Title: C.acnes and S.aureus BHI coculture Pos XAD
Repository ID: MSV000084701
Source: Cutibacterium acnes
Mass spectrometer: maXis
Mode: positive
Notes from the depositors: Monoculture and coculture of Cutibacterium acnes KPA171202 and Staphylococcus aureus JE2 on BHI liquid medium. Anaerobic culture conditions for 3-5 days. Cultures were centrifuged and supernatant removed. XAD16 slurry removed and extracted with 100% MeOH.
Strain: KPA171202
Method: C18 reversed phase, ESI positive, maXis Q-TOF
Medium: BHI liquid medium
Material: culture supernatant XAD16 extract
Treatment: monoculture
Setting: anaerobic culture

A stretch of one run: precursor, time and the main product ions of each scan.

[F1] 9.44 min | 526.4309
m/z	99.118	133.085	134.091	151.097	177.112	178.113	197.130	221.136	229.152	239.151	243.116	275.102	283.176	310.118	327.202	328.209	481.245	526.434
rel. int.	4	100	9	4	52	4	6	11	4	13	4	4	11	4	60	11	4	4

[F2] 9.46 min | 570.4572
m/z	133.085	134.091	144.066	151.094	177.111	178.120	199.109	221.137	229.156	239.150	282.284	283.176	283.279	311.329	327.197	365.196	371.228	372.231
rel. int.	100	6	6	5	53	5	4	10	5	5	6	12	7	5	13	4	66	12

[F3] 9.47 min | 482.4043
m/z	133.085	134.088	151.094	163.086	177.078	177.114	178.081	183.169	195.122	210.217	226.040	239.148	283.175	284.175	434.188	479.263	480.224	480.255
rel. int.	100	13	6	4	4	42	7	5	11	7	5	23	80	13	4	5	5	5

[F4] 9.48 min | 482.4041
m/z	123.079	133.085	134.086	151.095	160.004	177.113	178.004	191.102	195.122	211.131	239.147	240.158	258.188	261.132	283.172	284.174	319.020	434.196
rel. int.	5	100	9	5	4	38	6	7	19	5	16	4	4	6	91	10	5	6

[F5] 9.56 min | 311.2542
m/z	103.124	111.054	123.119	154.125	162.089	165.135	192.103	209.106	213.142	239.112	254.303	265.108	265.154	266.134	268.153	311.256
rel. int.	6	11	7	8	6	7	6	5	5	8	6	5	7	6	10	100

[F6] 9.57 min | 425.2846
m/z	96.083	126.085	144.048	144.081	149.074	180.036	215.139	241.116	281.184	311.259	324.321	325.325	326.127	327.112	382.176	423.237	425.284
rel. int.	4	4	4	4	3	4	3	4	3	3	4	7	3	4	4	5	100

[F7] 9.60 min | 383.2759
m/z	126.087	180.102	207.090	208.093	225.154	234.113	236.126	263.102	264.105	279.173	291.168	292.174	322.210	336.233	337.227	381.200	381.287	383.273
rel. int.	10	15	11	15	10	23	19	34	13	12	39	11	12	57	28	11	67	100

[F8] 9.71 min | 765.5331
m/z	197.121	223.081	238.117	321.118	331.143	357.226	377.212	379.182	411.128	423.285	429.272	440.257	460.130	514.200	592.502	659.844	763.391	765.535
rel. int.	3	2	2	2	2	2	3	3	2	2	3	3	3	3	2	2	2	100

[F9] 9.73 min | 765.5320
m/z	123.044	192.095	230.103	231.164	234.012	244.125	301.124	306.851	313.061	313.186	392.134	404.209	437.193	707.241	763.369	763.515	765.537
rel. int.	4	3	3	3	3	3	4	4	3	4	4	4	4	4	5	5	100

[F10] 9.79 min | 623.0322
m/z	289.943	290.926	331.952	351.959	393.968	395.967	413.978	415.970	455.984	457.982	475.992	477.988	478.987	539.955	540.005	541.010	558.017	623.032
rel. int.	7	6	14	6	21	6	14	16	18	9	23	43	6	8	91	14	33	100

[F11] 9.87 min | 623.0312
m/z	234.011	269.936	331.952	333.949	351.957	393.971	395.971	413.976	415.971	455.982	475.994	477.989	478.978	540.007	541.010	558.016	559.020	623.030
rel. int.	6	6	10	5	8	20	6	13	19	22	27	37	5	84	10	25	5	100

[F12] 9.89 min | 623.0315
m/z	245.932	269.941	331.952	351.959	353.956	393.971	413.975	415.971	455.988	457.982	475.993	477.989	478.987	540.006	541.008	558.017	559.022	623.032
rel. int.	4	5	9	8	4	19	14	13	13	5	19	36	5	86	13	26	5	100

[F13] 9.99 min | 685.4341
m/z	144.080	213.121	215.138	273.123	286.178	338.166	355.266	383.148	384.208	409.241	423.225	437.191	441.234	456.153	469.230	683.226	683.360	685.437
rel. int.	2	2	7	2	2	2	2	2	2	7	2	2	3	2	4	3	2	100

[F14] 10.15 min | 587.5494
m/z	125.106	132.984	211.150	227.097	275.110	278.111	459.133	497.367	545.273	552.170	558.000	587.550
rel. int.	3	4	3	4	5	4	3	4	4	3	3	100

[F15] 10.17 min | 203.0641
m/z	98.091	114.056	118.066	121.067	136.021	144.047	148.016	157.078	159.087	162.098	163.097	169.083	170.078	176.115	188.037	190.112	201.106	203.064
rel. int.	5	4	4	4	4	7	5	4	11	4	5	4	8	6	18	5	4	100

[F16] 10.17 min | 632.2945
m/z	104.051	185.094	192.962	201.087	211.110	212.104	223.060	225.036	229.121	229.153	230.158	244.141	255.099	273.106	355.068	356.070	379.174	511.241
rel. int.	10	9	7	15	16	8	7	8	17	100	21	7	9	20	9	12	7	7

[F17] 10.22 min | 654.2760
m/z	137.063	197.132	213.161	244.127	336.152	370.138	380.076	382.173	439.192	453.178	454.196	465.156	483.220	566.259	567.264	568.277	610.287	611.280
rel. int.	7	11	7	24	6	11	6	8	8	43	9	9	40	100	48	11	35	13

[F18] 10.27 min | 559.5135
m/z	101.068	113.109	130.097	131.009	139.111	169.116	182.095	184.074	185.092	229.052	247.099	269.152	285.053	285.081	316.119	325.067	440.316	559.516
rel. int.	5	4	5	5	5	5	5	5	6	5	5	5	5	4	6	4	5	100

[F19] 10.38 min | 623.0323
m/z	248.977	269.938	289.941	290.930	331.954	353.953	393.971	411.978	413.973	415.974	455.986	457.984	475.995	477.988	540.007	541.013	558.015	623.034
rel. int.	6	7	6	6	12	6	24	6	17	15	20	6	21	35	100	10	32	98

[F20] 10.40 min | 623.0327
m/z	269.938	287.946	289.944	331.955	351.963	353.958	393.967	413.976	415.977	455.987	457.982	475.994	477.991	540.005	541.014	558.019	559.023	623.031
rel. int.	9	8	9	14	12	8	26	21	13	31	11	28	40	100	10	30	7	88

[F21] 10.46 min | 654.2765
m/z	244.128	282.275	299.304	382.176	439.197	453.174	454.181	483.225	484.224	523.237	548.260	566.262	567.270	568.280	610.246	610.287	611.285	654.282
rel. int.	10	12	5	6	7	41	11	33	8	7	6	100	27	7	7	20	9	10

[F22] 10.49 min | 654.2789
m/z	244.129	282.271	382.176	409.152	439.201	453.175	454.181	483.221	484.233	522.234	566.262	567.264	568.261	610.295	611.293	612.287	652.245	654.275
rel. int.	7	3	6	4	5	27	5	22	9	4	100	19	5	19	10	4	3	9

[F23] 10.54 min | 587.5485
m/z	116.070	151.074	164.068	165.069	176.064	191.065	210.052	229.156	294.207	302.165	397.126	475.103	541.233	587.551
rel. int.	3	3	3	3	3	3	3	6	3	4	3	4	3	100

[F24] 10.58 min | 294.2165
m/z	95.086	125.071	130.069	132.044	134.099	138.058	180.068	193.132	194.162	216.002	221.136	221.165	225.061	237.129	247.141	249.161	250.162	294.217
rel. int.	6	17	6	7	15	6	6	18	6	6	8	32	5	6	15	100	11	46

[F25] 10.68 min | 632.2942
m/z	104.052	146.026	157.097	167.080	201.084	209.094	211.069	211.105	229.086	229.106	229.153	230.125	230.156	245.112	256.098	273.112	350.134	360.182
rel. int.	7	5	4	9	4	6	7	12	6	6	100	4	13	4	4	7	4	8

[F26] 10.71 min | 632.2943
m/z	139.091	157.096	185.093	201.087	201.123	211.068	211.107	224.149	229.082	229.123	229.153	230.160	245.114	255.088	273.106	356.073	360.188	629.473
rel. int.	5	5	4	4	6	7	11	3	3	11	100	8	9	4	4	3	7	4

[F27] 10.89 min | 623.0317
m/z	229.156	289.942	309.946	326.206	331.953	351.957	393.968	395.962	413.980	415.973	455.985	475.994	477.985	540.005	541.008	558.016	559.022	623.033
rel. int.	8	10	7	8	14	8	23	7	13	14	18	14	33	100	12	22	8	80

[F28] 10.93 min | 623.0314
m/z	229.153	291.933	326.208	333.950	351.954	391.966	393.970	395.961	413.975	415.978	455.986	475.991	476.996	477.988	540.007	541.005	558.025	623.033
rel. int.	14	8	8	16	12	7	23	13	21	9	22	28	7	51	92	9	30	100

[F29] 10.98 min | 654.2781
m/z	132.988	225.085	244.129	326.126	356.121	370.137	439.197	453.180	454.179	483.219	484.227	522.228	566.264	567.263	568.285	610.283	611.298	654.271
rel. int.	10	5	11	6	7	6	6	30	8	23	9	8	100	21	8	22	9	15

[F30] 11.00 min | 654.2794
m/z	132.988	244.127	310.315	370.133	382.179	409.153	439.205	453.175	454.176	483.227	484.223	522.227	566.263	567.265	568.264	610.284	651.261	654.281
rel. int.	10	21	5	7	8	6	5	28	8	27	10	9	100	33	11	18	6	9

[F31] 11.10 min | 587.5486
m/z	132.989	147.123	215.079	282.280	283.021	287.120	390.038	395.196	499.232	587.551
rel. int.	12	5	5	4	5	7	5	5	5	100

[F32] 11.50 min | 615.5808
m/z	103.037	132.960	132.985	199.986	211.091	223.958	247.031	312.130	348.189	354.108	393.181	405.259	409.056	500.148	527.217	559.509	560.525	615.579
rel. int.	5	7	7	5	4	4	7	5	5	6	4	5	5	4	6	9	6	100

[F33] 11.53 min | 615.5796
m/z	103.987	149.073	168.064	175.040	211.034	234.003	261.114	279.131	295.232	371.218	404.101	429.112	615.578
rel. int.	5	5	5	8	5	5	5	6	5	5	5	5	100

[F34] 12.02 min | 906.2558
m/z	167.057	225.042	239.094	240.098	295.101	299.062	300.063	301.056	355.070	356.070	357.068	359.026	360.031	373.079	415.034	429.086	430.085	431.092
rel. int.	27	27	96	20	13	70	29	16	100	28	22	58	20	16	17	66	23	20

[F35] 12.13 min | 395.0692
m/z	100.075	136.076	164.993	175.033	179.091	234.117	237.107	238.068	244.091	250.045	250.102	265.151	291.165	293.107	339.060	349.197	350.207	383.180
rel. int.	6	5	5	100	6	6	11	6	5	5	5	5	11	5	7	6	7	5

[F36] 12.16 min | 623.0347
m/z	160.072	175.032	218.820	222.972	233.047	326.206	333.173	338.339	340.126	471.349	477.991	486.253	487.041	540.002	558.020	579.979	621.043	623.027
rel. int.	11	34	13	10	10	50	11	12	10	11	17	11	12	34	21	10	13	100

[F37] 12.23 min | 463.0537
m/z	132.986	175.033	176.035	226.044	227.040	265.140	280.041	311.158	313.034	349.106
rel. int.	14	100	14	7	6	7	6	7	6	6

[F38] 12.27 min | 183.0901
m/z	115.049	137.074	181.096	183.092
rel. int.	8	5	5	100

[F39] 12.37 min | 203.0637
m/z	138.058	140.110	142.043	157.090	159.089	175.089	186.099	188.030	203.065
rel. int.	5	9	6	7	16	5	6	7	100

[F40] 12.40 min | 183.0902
m/z	115.054	126.075	129.070	141.059	142.070	168.063	183.090
rel. int.	10	3	4	3	3	5	100

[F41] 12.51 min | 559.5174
m/z	175.033	181.024	229.067	299.126	302.133	323.138	386.166	405.070	427.125	430.046	499.252	557.517	559.513
rel. int.	24	6	6	6	6	8	6	7	6	6	6	7	100

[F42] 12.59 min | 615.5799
m/z	155.042	169.056	175.034	186.096	229.089	239.032	260.103	262.071	276.105	313.030	466.326	467.158	479.126	481.193	485.157	615.581
rel. int.	7	6	100	6	6	6	6	6	6	7	5	6	7	5	6	62

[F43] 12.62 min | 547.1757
m/z	132.980	162.048	175.032	176.034	273.073	274.069	285.129	291.093	292.091	307.155	317.074	328.098	335.139	374.134	474.170	503.179	547.175
rel. int.	5	6	100	12	9	6	6	19	8	9	9	7	5	7	18	10	17

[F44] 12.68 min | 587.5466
m/z	160.073	169.080	175.034	176.063	251.069	278.121	285.031	289.091	309.113	358.049	360.183	388.107	428.214	437.205	439.107	542.371	585.478	587.547
rel. int.	6	7	30	6	7	6	8	5	5	5	6	6	6	10	6	6	5	100

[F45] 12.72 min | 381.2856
m/z	112.077	126.094	175.034	176.036	180.103	225.159	234.109	236.130	237.128	263.137	263.169	279.170	291.170	292.173	336.185	336.225	379.278	381.288
rel. int.	9	17	56	11	13	12	36	9	14	11	10	20	41	21	11	72	10	100

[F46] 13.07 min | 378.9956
m/z	112.077	126.095	175.034	178.086	180.101	206.118	225.159	234.111	236.129	237.121	238.125	279.168	291.169	292.171	336.187	336.226	337.191	337.227
rel. int.	12	9	9	7	9	11	18	54	17	87	12	28	88	8	55	100	10	9

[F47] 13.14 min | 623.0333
m/z	229.156	289.941	290.925	326.207	331.955	333.948	351.960	393.968	413.978	415.973	455.990	457.980	475.995	477.989	540.005	541.006	558.016	623.033
rel. int.	10	6	6	17	10	7	11	19	15	16	23	8	18	37	93	11	28	100

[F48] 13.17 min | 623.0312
m/z	229.154	287.946	289.947	326.205	331.955	351.958	353.957	393.970	413.977	415.971	455.988	475.994	477.989	478.981	540.006	541.010	558.014	623.032
rel. int.	7	6	8	6	11	8	6	24	12	15	22	21	36	5	100	13	30	96

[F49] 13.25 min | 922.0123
m/z	138.053	148.063	197.040	213.122	230.112	244.136	274.091	341.186	343.197	428.207	441.203	578.482	622.030	694.697	700.230	749.862	837.310	922.013
rel. int.	9	7	7	7	13	10	8	7	8	11	7	7	24	8	7	7	7	100

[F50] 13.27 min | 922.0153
m/z	156.068	185.095	245.105	302.116	344.177	350.166	530.241	560.982	623.026	648.310	676.110	725.400	729.405	745.232	747.354	803.340	843.332	922.005
rel. int.	6	10	10	6	7	12	6	5	6	6	6	5	6	5	6	6	7	100

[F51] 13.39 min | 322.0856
m/z	102.057	130.057	130.100	152.056	153.041	153.057	164.016	211.141	212.986	257.899	299.085	308.920	317.105
rel. int.	12	9	5	100	12	10	6	10	6	6	7	5	8

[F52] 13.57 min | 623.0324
m/z	289.944	329.957	331.954	351.960	373.964	393.970	395.966	413.977	415.971	455.987	457.984	475.994	477.990	478.995	540.006	541.007	558.016	623.032
rel. int.	6	5	13	8	5	20	6	16	15	20	7	20	37	5	92	11	35	100

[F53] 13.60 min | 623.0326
m/z	287.947	289.942	290.924	331.954	333.948	351.962	393.970	413.976	415.971	455.987	457.986	475.994	477.988	478.986	540.007	541.007	558.018	623.033
rel. int.	6	6	6	13	5	7	23	13	16	20	9	22	47	6	100	12	33	94
